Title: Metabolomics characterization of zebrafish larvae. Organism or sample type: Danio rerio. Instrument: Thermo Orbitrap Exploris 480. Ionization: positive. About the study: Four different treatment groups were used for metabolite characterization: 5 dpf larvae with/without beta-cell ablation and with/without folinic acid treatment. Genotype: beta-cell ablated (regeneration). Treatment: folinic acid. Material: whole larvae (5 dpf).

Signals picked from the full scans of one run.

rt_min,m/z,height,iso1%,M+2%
1.07,111.092,5.0e6,-,-
1.08,114.066,1.2e6,4,-
1.15,124.087,9.1e5,-,-
1.44,81.045,1.5e6,-,-
1.60,81.045,1.5e6,-,-
1.75,119.060,1.3e6,-,-
1.78,119.060,3.9e6,7,-
1.78,216.044,2.8e6,8,4
1.78,233.070,2.6e6,7,5
1.78,136.087,1.2e6,8,-
1.78,663.144,7.5e5,27,15
1.84,365.037,9.8e5,16,7
1.85,367.053,1.7e6,16,8
1.88,429.373,7.4e5,-,-
1.90,436.252,3.9e6,26,2
1.90,453.278,7.5e5,28,-
1.91,414.268,1.2e6,24,-
1.92,410.236,3.0e6,25,3
1.93,430.380,7.8e5,26,-
1.95,356.189,1.8e6,19,-
1.95,334.205,1.5e6,17,4
1.95,332.189,1.0e6,17,4
1.95,346.205,7.4e5,20,4
1.96,320.189,1.1e6,16,5
1.97,884.544,1.9e6,54,-
1.97,385.274,1.3e6,26,3
1.98,332.153,1.2e6,16,4
2.02,534.346,2.0e6,31,6
2.06,384.184,6.1e6,22,3
2.07,252.029,1.1e7,6,4
2.07,172.072,7.6e5,7,-
2.08,436.379,8.4e5,27,5
2.10,328.137,1.1e6,20,-
2.18,359.164,8.0e5,25,-
2.20,295.227,8.8e5,19,-
2.21,367.284,8.3e5,23,-
2.22,124.087,1.8e6,-,-
2.22,246.152,8.1e5,13,-
2.22,330.264,7.8e5,18,-
2.25,393.286,4.4e7,24,3
2.25,376.259,4.2e7,23,3
2.25,421.317,2.4e6,22,4
2.25,768.538,2.1e6,51,15
2.25,311.186,1.2e6,16,-
2.25,435.347,1.0e6,36,-
2.27,550.341,5.1e7,32,7
2.27,417.336,1.7e7,31,5
2.27,470.384,1.1e7,29,5
2.27,399.326,3.7e6,30,5
2.27,506.192,1.0e6,30,-
2.27,553.341,8.5e5,20,-
2.27,325.201,8.2e5,13,-
2.27,497.293,7.5e5,27,-
2.27,555.297,7.3e5,30,62
2.28,267.196,1.1e6,15,-
2.29,81.045,2.1e6,-,-
2.31,285.123,5.0e6,17,2
2.32,387.193,4.3e6,18,4
2.34,404.220,7.9e5,24,-
2.35,880.512,1.4e7,54,-
2.35,228.196,5.8e6,14,-
2.35,296.258,1.4e6,19,-
2.35,356.280,1.0e6,25,-
2.35,854.496,1.0e6,53,26
2.35,584.605,7.9e5,-,-
2.36,208.097,1.7e7,12,1
2.36,249.206,9.3e6,15,1
2.36,162.055,6.7e6,8,-
2.36,225.123,4.3e6,12,7
2.36,266.233,3.0e6,16,7
2.36,180.065,1.8e6,11,-
2.36,297.082,8.9e5,20,13
2.36,776.656,8.9e5,-,-
2.36,400.306,7.7e5,23,-
2.36,330.058,7.5e5,10,-
2.36,274.165,7.2e5,-,-
2.37,214.180,1.1e6,14,-
2.37,223.064,9.0e5,-,-
2.37,444.332,8.5e5,23,-
2.38,488.358,1.0e6,27,-
2.39,463.131,7.5e5,43,27
2.40,532.385,1.1e6,34,-
2.40,576.411,1.0e6,32,6
2.42,620.437,8.1e5,34,-
2.42,200.165,7.8e5,13,-
2.42,654.332,7.5e5,40,10
2.43,884.537,7.5e5,-,-
2.45,186.149,9.1e5,10,-
2.45,352.321,8.1e5,-,-
2.45,94.065,7.5e5,-,-
2.48,171.149,2.1e6,9,-
2.48,834.528,1.7e6,47,-
2.49,153.048,2.1e8,7,5
2.49,808.512,4.2e6,49,-
2.49,136.021,1.6e6,7,4
2.49,185.020,1.3e6,-,-
2.49,169.043,1.3e6,8,-
2.49,216.196,1.2e6,14,-
2.49,154.048,1.2e6,13,62
2.49,154.045,9.9e5,15,8
